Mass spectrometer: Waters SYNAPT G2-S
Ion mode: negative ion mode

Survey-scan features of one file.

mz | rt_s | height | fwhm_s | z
529.136 | 389 | 1.5e3 | 6 | -
527.038 | 389 | 7.9e2 | 9 | -
337.039 | 389 | 6.3e2 | 12 | -
243.033 | 389 | 5.8e2 | 11 | -
261.114 | 389 | 5.3e2 | 9 | -
391.198 | 389 | 4.8e2 | 10 | -
348.186 | 389 | 4.2e2 | 10 | -
318.140 | 389 | 4.0e2 | 9 | -
447.224 | 389 | 3.5e2 | 4 | -
215.129 | 390 | 4.8e3 | 3 | -
285.041 | 390 | 3.2e3 | 11 | 1
393.030 | 390 | 2.1e3 | 6 | -
222.114 | 390 | 1.5e3 | 7 | -
255.160 | 390 | 1.2e3 | 6 | -
536.252 | 390 | 1.0e3 | 3 | -
265.108 | 390 | 8.3e2 | 4 | -
386.164 | 390 | 8.1e2 | 6 | -
314.053 | 390 | 3.8e2 | 10 | -
283.025 | 390 | 3.8e2 | 7 | -
339.054 | 390 | 3.7e2 | 4 | -
525.237 | 390 | 3.2e2 | 6 | -
472.257 | 391 | 4.7e3 | 4 | -
385.187 | 391 | 4.5e3 | 4 | -
356.154 | 391 | 3.0e3 | 7 | -
283.119 | 391 | 1.8e3 | 12 | 1
369.123 | 391 | 1.6e3 | 4 | -
475.091 | 391 | 1.6e3 | 6 | 1
421.162 | 391 | 1.3e3 | 16 | 1
295.156 | 391 | 1.2e3 | 5 | -
379.144 | 391 | 8.0e2 | 5 | -
359.165 | 391 | 7.8e2 | 4 | -
282.173 | 391 | 7.2e2 | 6 | -
375.165 | 391 | 7.1e2 | 4 | -
313.166 | 391 | 5.1e2 | 16 | -
367.013 | 391 | 3.4e2 | 15 | -
301.039 | 391 | 3.1e2 | 19 | -
270.171 | 392 | 3.8e3 | 4 | -
467.193 | 392 | 3.5e3 | 4 | -
116.035 | 392 | 2.9e3 | 4 | -
206.013 | 392 | 2.1e3 | 4 | -
526.039 | 392 | 1.8e3 | 75 | -
281.140 | 392 | 1.7e3 | 22 | -
313.072 | 392 | 1.6e3 | 8 | -
213.023 | 392 | 1.5e3 | 5 | -
201.113 | 392 | 1.3e3 | 5 | -
349.202 | 392 | 1.1e3 | 4 | -
437.181 | 392 | 1.0e3 | 9 | -
311.151 | 392 | 6.0e2 | 15 | -
271.050 | 392 | 4.2e2 | 8 | -
301.073 | 392 | 4.2e2 | 7 | -
390.198 | 392 | 3.7e2 | 4 | -
373.224 | 394 | 2.1e3 | 6 | -
199.134 | 394 | 1.4e3 | 8 | -
299.056 | 394 | 1.4e3 | 8 | -
403.196 | 394 | 9.1e2 | 8 | -
371.208 | 394 | 8.7e2 | 11 | -
383.045 | 394 | 8.4e2 | 5 | -
499.177 | 394 | 5.3e2 | 12 | 1
431.192 | 394 | 4.7e2 | 10 | -
317.034 | 394 | 3.9e2 | 12 | -
403.235 | 395 | 4.0e3 | 5 | 1
215.130 | 395 | 3.1e3 | 6 | -
239.165 | 395 | 2.6e3 | 5 | -
327.109 | 395 | 1.1e3 | 12 | -
236.093 | 395 | 9.5e2 | 7 | -
310.167 | 395 | 7.9e2 | 4 | -
307.119 | 395 | 6.9e2 | 13 | -
421.190 | 395 | 6.2e2 | 13 | -
241.144 | 395 | 5.7e2 | 12 | -
392.995 | 395 | 5.2e2 | 8 | -
540.254 | 395 | 3.4e2 | 15 | -
455.192 | 396 | 2.8e3 | 5 | -
507.154 | 396 | 2.2e3 | 5 | -
288.091 | 396 | 1.5e3 | 5 | -
193.036 | 396 | 1.3e3 | 9 | -
373.143 | 396 | 1.2e3 | 5 | -
362.071 | 396 | 1.1e3 | 6 | -
162.023 | 396 | 8.7e2 | 6 | -
333.150 | 396 | 6.1e2 | 5 | -
279.161 | 396 | 5.0e2 | 15 | -
373.190 | 396 | 3.6e2 | 5 | -
273.077 | 397 | 4.3e3 | 8 | 1
266.141 | 397 | 2.2e3 | 6 | -
346.170 | 397 | 2.1e3 | 7 | -
249.111 | 397 | 1.7e3 | 5 | -
491.158 | 397 | 1.7e3 | 4 | -
443.193 | 397 | 1.3e3 | 14 | -
460.257 | 397 | 1.1e3 | 6 | -
251.129 | 397 | 1.1e3 | 6 | -
314.108 | 397 | 1.0e3 | 5 | -
259.028 | 397 | 6.8e2 | 11 | -
350.168 | 397 | 6.6e2 | 9 | -
341.158 | 397 | 5.8e2 | 8 | -
423.169 | 397 | 5.5e2 | 13 | -
393.195 | 397 | 5.5e2 | 17 | -
602.229 | 397 | 5.4e2 | 19 | -
376.182 | 397 | 4.8e2 | 9 | -
351.110 | 397 | 4.1e2 | 12 | -
260.990 | 397 | 3.6e2 | 9 | -
514.075 | 397 | 3.1e2 | 24 | -
327.218 | 398 | 5.5e3 | 5 | 1
351.149 | 398 | 3.0e3 | 6 | -
269.140 | 398 | 2.8e3 | 5 | -
513.143 | 398 | 2.7e3 | 5 | 1
425.183 | 398 | 2.1e3 | 14 | 1
406.191 | 398 | 1.9e3 | 7 | -
225.113 | 398 | 1.8e3 | 5 | -
459.223 | 398 | 1.1e3 | 5 | -
451.199 | 398 | 1.1e3 | 3 | -
283.192 | 398 | 8.0e2 | 10 | -
257.176 | 398 | 7.8e2 | 16 | -
423.205 | 398 | 6.4e2 | 6 | -
251.165 | 398 | 4.0e2 | 9 | -
270.172 | 399 | 4.2e3 | 4 | 1
157.123 | 399 | 2.7e3 | 4 | -
451.160 | 399 | 1.2e3 | 9 | -
269.177 | 399 | 1.1e3 | 7 | -
367.213 | 399 | 7.0e2 | 8 | -
389.218 | 399 | 6.5e2 | 3 | -
469.211 | 399 | 6.0e2 | 6 | -
285.171 | 399 | 5.0e2 | 15 | -
447.207 | 399 | 4.8e2 | 13 | -
461.185 | 399 | 3.4e2 | 6 | -
323.188 | 399 | 3.1e2 | 12 | -
385.088 | 400 | 1.8e3 | 6 | 1
271.155 | 400 | 1.5e3 | 4 | -
397.061 | 400 | 1.5e3 | 10 | 1
365.163 | 400 | 1.4e3 | 4 | -
297.171 | 400 | 1.3e3 | 9 | -
275.096 | 400 | 1.1e3 | 4 | -
343.142 | 400 | 1.0e3 | 5 | -
120.996 | 400 | 9.5e2 | 4 | -
358.170 | 400 | 7.8e2 | 4 | -
377.158 | 400 | 7.7e2 | 5 | -
127.113 | 400 | 6.4e2 | 4 | -
368.145 | 400 | 6.1e2 | 6 | -
373.259 | 400 | 4.2e2 | 9 | -
247.101 | 400 | 3.8e2 | 27 | -
404.175 | 401 | 2.4e3 | 8 | -
179.108 | 401 | 2.1e3 | 3 | -
299.096 | 401 | 1.9e3 | 8 | 1
402.171 | 401 | 1.8e3 | 5 | -
553.104 | 401 | 1.8e3 | 26 | -
429.252 | 401 | 1.5e3 | 3 | -
447.225 | 401 | 1.5e3 | 3 | 1
279.125 | 401 | 1.5e3 | 21 | -
267.160 | 401 | 1.4e3 | 5 | -
367.141 | 401 | 1.3e3 | 12 | -
263.129 | 401 | 1.3e3 | 4 | -
437.182 | 401 | 1.3e3 | 5 | -
264.129 | 401 | 9.6e2 | 3 | -
241.018 | 401 | 9.3e2 | 12 | -
322.128 | 401 | 8.7e2 | 3 | -
209.119 | 401 | 7.2e2 | 11 | -
367.050 | 401 | 6.6e2 | 18 | -
368.154 | 401 | 6.2e2 | 7 | -
365.110 | 401 | 6.2e2 | 4 | -
666.321 | 401 | 6.1e2 | 6 | -
243.161 | 401 | 5.5e2 | 5 | -
467.231 | 401 | 5.4e2 | 5 | -
430.204 | 401 | 5.2e2 | 4 | -
405.212 | 401 | 4.5e2 | 11 | -
339.183 | 401 | 3.5e2 | 27 | -
238.109 | 402 | 4.0e3 | 4 | -
427.199 | 402 | 2.5e3 | 11 | -
509.242 | 402 | 1.3e3 | 6 | -
439.198 | 402 | 1.1e3 | 6 | -
513.073 | 402 | 8.5e2 | 28 | -
330.139 | 402 | 7.7e2 | 4 | -
407.171 | 402 | 6.2e2 | 6 | -
306.138 | 402 | 4.2e2 | 8 | -
375.203 | 402 | 3.9e2 | 12 | -
380.993 | 402 | 3.5e2 | 18 | -
212.129 | 403 | 5.0e3 | 3 | -
429.214 | 403 | 4.6e3 | 4 | 1
265.145 | 403 | 2.9e3 | 5 | -
241.145 | 403 | 1.7e3 | 3 | -
269.140 | 403 | 1.3e3 | 4 | -
278.141 | 403 | 7.6e2 | 3 | -
543.046 | 403 | 6.7e2 | 35 | -
337.166 | 403 | 4.4e2 | 28 | -
139.113 | 403 | 4.1e2 | 6 | -
251.141 | 403 | 4.0e2 | 6 | -
282.143 | 403 | 3.9e2 | 13 | -
551.325 | 403 | 3.6e2 | 9 | -
469.174 | 403 | 3.4e2 | 10 | -
403.198 | 404 | 1.3e3 | 3 | -
252.125 | 404 | 9.6e2 | 3 | -
426.219 | 404 | 9.2e2 | 5 | -
539.251 | 404 | 8.0e2 | 6 | -
284.188 | 404 | 7.1e2 | 4 | -
554.106 | 404 | 5.4e2 | 23 | -
551.254 | 404 | 3.9e2 | 5 | -
347.166 | 406 | 2.3e3 | 5 | -
456.171 | 406 | 1.7e3 | 7 | 1
178.984 | 406 | 1.5e3 | 6 | -
225.150 | 406 | 1.2e3 | 6 | -
366.197 | 406 | 1.0e3 | 3 | -
248.129 | 406 | 8.9e2 | 9 | -
276.128 | 406 | 7.0e2 | 12 | -
